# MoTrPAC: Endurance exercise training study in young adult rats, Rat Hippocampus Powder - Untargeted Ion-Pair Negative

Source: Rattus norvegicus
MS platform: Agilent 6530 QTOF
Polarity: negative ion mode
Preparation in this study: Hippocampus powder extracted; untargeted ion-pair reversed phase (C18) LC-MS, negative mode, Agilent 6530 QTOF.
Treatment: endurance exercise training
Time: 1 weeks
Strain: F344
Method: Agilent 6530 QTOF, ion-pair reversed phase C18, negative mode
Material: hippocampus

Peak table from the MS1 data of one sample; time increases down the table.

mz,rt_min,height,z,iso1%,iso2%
259.001,11.43,1.2e3,-,-,-
915.077,11.44,1.1e3,-,-,-
226.994,11.48,2.3e3,-,-,-
852.091,11.48,1.9e3,1,41,-
937.059,11.48,1.5e3,-,-,-
914.416,11.49,1.2e3,-,-,-
119.036,11.49,1.2e3,-,-,-
372.214,11.53,3.1e3,1,25,-
366.265,11.53,2.9e3,-,-,-
910.150,11.53,2.2e3,-,-,-
339.302,11.53,1.4e3,-,-,-
367.268,11.53,1.2e3,-,-,-
913.914,11.54,1.1e3,-,-,-
399.323,11.56,2.2e3,-,-,-
612.250,11.56,1.7e3,-,-,-
402.297,11.58,2.1e3,1,41,-
577.250,11.59,1.2e3,-,-,-
162.999,11.59,1.0e3,-,-,-
212.979,11.66,4.9e3,-,-,-
477.184,11.66,2.8e3,1,21,-
168.989,11.69,2.6e3,-,-,-
259.001,11.71,1.2e3,-,-,-
357.313,11.83,1.7e3,-,-,-
316.921,11.86,2.0e3,-,-,-
339.302,11.91,4.7e3,-,-,-
485.335,11.91,1.5e3,-,-,-
180.990,11.91,1.3e3,-,-,-
808.598,11.94,1.1e3,-,-,-
244.985,11.96,2.9e3,-,-,-
276.992,11.96,1.3e3,-,-,-
340.306,11.96,1.2e3,-,-,-
509.191,11.98,1.3e3,-,-,-
343.261,11.99,1.2e3,-,-,-
571.854,12.01,1.6e3,-,-,-
116.928,12.04,1.1e3,-,-,-
1081.720,12.06,1.6e3,-,-,-
1166.696,12.06,1.3e3,-,-,-
911.765,12.08,2.1e3,-,-,-
99.927,12.08,1.1e3,-,-,-
357.312,12.09,1.4e3,-,-,-
432.271,12.11,3.5e3,1,29,-
996.741,12.11,2.2e3,-,-,-
656.832,12.11,1.9e3,-,-,-
470.261,12.11,1.0e3,-,-,-
1141.341,12.13,4.0e3,1,57,35
826.788,12.13,1.9e3,-,-,-
1163.324,12.13,1.8e3,1,70,42
486.876,12.14,1.7e3,-,-,-
836.151,12.14,1.2e3,1,49,-
401.898,12.16,1.8e3,-,-,-
741.809,12.18,2.0e3,-,-,-
469.030,12.21,2.0e3,-,-,-
472.004,12.21,1.7e3,-,-,-
554.005,12.21,1.7e3,-,-,-
387.026,12.21,1.4e3,-,-,-
556.983,12.21,1.3e3,-,-,-
593.023,12.21,1.2e3,-,-,-
305.023,12.21,1.2e3,-,-,-
551.030,12.23,1.9e3,-,-,-
119.036,12.23,1.3e3,-,-,-
463.013,12.24,3.1e3,-,-,-
389.240,12.24,1.4e3,-,-,-
465.987,12.26,2.7e3,-,-,-
669.008,12.26,1.6e3,-,-,-
671.980,12.26,1.5e3,-,-,-
632.966,12.26,1.1e3,-,-,-
545.019,12.28,2.3e3,1,20,-
381.010,12.28,2.1e3,-,-,-
505.001,12.28,2.0e3,-,-,-
627.020,12.28,1.9e3,-,-,-
589.978,12.28,1.8e3,-,-,-
430.328,12.28,1.7e3,-,-,-
374.992,12.28,1.4e3,-,-,-
665.962,12.28,1.4e3,-,-,-
939.999,12.28,1.4e3,-,-,-
703.008,12.28,1.1e3,-,-,-
383.984,12.28,1.0e3,-,-,-
219.977,12.29,1.4e3,-,-,-
262.977,12.29,1.1e3,-,-,-
623.978,12.29,1.1e3,-,-,-
507.977,12.31,2.1e3,-,-,-
539.001,12.31,1.7e3,-,-,-
276.991,12.31,1.5e3,-,-,-
217.003,12.31,1.5e3,-,-,-
662.990,12.31,1.3e3,-,-,-
621.002,12.33,1.6e3,-,-,-
547.990,12.33,1.6e3,-,-,-
299.005,12.33,1.5e3,-,-,-
580.987,12.33,1.4e3,-,-,-
425.972,12.33,1.2e3,-,-,-
587.006,12.36,1.8e3,-,-,-
112.986,12.36,1.7e3,-,-,-
498.984,12.36,1.2e3,-,-,-
541.975,12.36,1.1e3,-,-,-
498.988,12.38,1.0e3,-,-,-
225.927,12.39,2.9e3,-,-,-
422.998,12.39,1.6e3,-,-,-
592.952,12.39,1.1e3,-,-,-
484.375,12.39,1.1e3,-,-,-
414.261,12.46,3.1e3,-,-,-
629.994,12.46,1.4e3,-,-,-
395.881,12.53,1.0e3,-,-,-
294.982,12.56,1.4e3,-,-,-
389.999,12.56,1.2e3,-,-,-
735.792,12.56,1.1e3,-,-,-
879.387,12.58,1.6e3,2,66,-
650.813,12.58,1.2e3,-,-,-
395.148,12.58,1.1e3,-,-,-
484.376,12.63,1.1e3,-,-,-
512.268,12.64,1.8e3,1,39,-
651.029,12.66,1.2e3,-,-,-
1160.676,12.68,1.1e3,-,-,-
820.768,12.68,1.0e3,-,-,-
545.025,12.71,1.3e3,-,-,-
625.034,12.71,1.3e3,-,-,-
554.008,12.78,1.2e3,-,-,-
649.039,12.79,1.1e3,-,-,-
797.041,12.79,1.1e3,-,-,-
705.029,12.79,1.1e3,-,-,-
669.031,12.81,1.3e3,-,-,-
545.019,12.81,1.3e3,-,-,-
751.032,12.81,1.2e3,-,-,-
647.028,12.83,1.5e3,-,-,-
655.042,12.83,1.4e3,-,-,-
100.934,12.84,1.6e3,-,-,-
474.234,12.84,1.4e3,-,-,-
425.338,12.84,1.3e3,-,-,-
721.042,12.84,1.2e3,-,-,-
569.034,12.84,1.2e3,-,-,-
791.042,12.84,1.1e3,-,-,-
601.030,12.86,1.1e3,-,-,-
431.286,12.88,1.1e3,-,-,-
759.035,12.89,1.2e3,-,-,-
641.039,12.91,1.3e3,1,48,-
667.041,12.91,1.2e3,-,-,-
735.038,12.93,1.2e3,-,-,-
587.024,12.93,1.1e3,-,-,-
765.038,12.94,1.4e3,-,-,-
753.033,12.94,1.3e3,-,-,-
955.971,12.96,4.3e3,-,-,-
1033.989,12.96,3.7e3,1,24,-
985.002,12.96,1.5e3,-,-,-
649.051,12.96,1.4e3,-,-,-
957.972,12.96,1.3e3,-,-,-
657.039,12.96,1.3e3,1,43,-
691.031,12.96,1.2e3,-,-,-
721.031,12.96,1.1e3,-,-,-
561.033,12.96,1.1e3,-,-,-
803.033,12.96,1.1e3,-,-,-
629.024,12.97,1.4e3,-,-,-
693.042,12.97,1.4e3,-,-,-
641.028,12.97,1.3e3,-,-,-
781.060,12.97,1.1e3,-,-,-
625.037,12.97,1.1e3,-,-,-
773.039,12.97,1.1e3,-,-,-
558.328,12.99,2.6e3,-,-,-
761.030,12.99,1.3e3,-,-,-
505.007,12.99,1.2e3,-,-,-
555.021,12.99,1.2e3,-,-,-
569.033,12.99,1.1e3,-,-,-
573.037,13.01,1.3e3,-,-,-
725.039,13.01,1.2e3,-,-,-
563.028,13.01,1.2e3,-,-,-
605.034,13.01,1.1e3,-,-,-
428.276,13.01,1.1e3,-,-,-
667.020,13.01,1.1e3,-,-,-
707.043,13.02,1.6e3,-,-,-
587.033,13.02,1.5e3,1,40,-
703.035,13.02,1.4e3,-,-,-
783.049,13.02,1.3e3,-,-,-
554.010,13.04,1.5e3,-,-,-
727.030,13.04,1.5e3,-,-,-
769.037,13.04,1.3e3,-,-,-
609.026,13.04,1.2e3,-,-,-
591.036,13.06,1.3e3,-,-,-
767.044,13.06,1.3e3,-,-,-
855.046,13.06,1.1e3,-,-,-
401.338,13.07,1.8e3,-,-,-
621.037,13.07,1.6e3,-,-,-
635.037,13.07,1.5e3,-,-,-
673.048,13.07,1.5e3,-,-,-
143.991,13.07,1.5e3,-,-,-
623.042,13.07,1.5e3,-,-,-
771.034,13.07,1.4e3,-,-,-
839.033,13.07,1.3e3,-,-,-
603.028,13.07,1.2e3,-,-,-
712.033,13.07,1.0e3,-,-,-
649.030,13.09,1.4e3,-,-,-
849.048,13.09,1.3e3,-,-,-
799.039,13.09,1.3e3,-,-,-
589.038,13.09,1.2e3,-,-,-
663.037,13.09,1.1e3,-,-,-
251.096,13.11,1.6e3,-,-,-
687.044,13.11,1.5e3,-,-,-
763.039,13.11,1.4e3,-,-,-
859.041,13.11,1.2e3,-,-,-
525.028,13.11,1.1e3,-,-,-
893.040,13.12,1.3e3,-,-,-
815.033,13.12,1.2e3,-,-,-
378.154,13.14,3.1e3,-,-,-
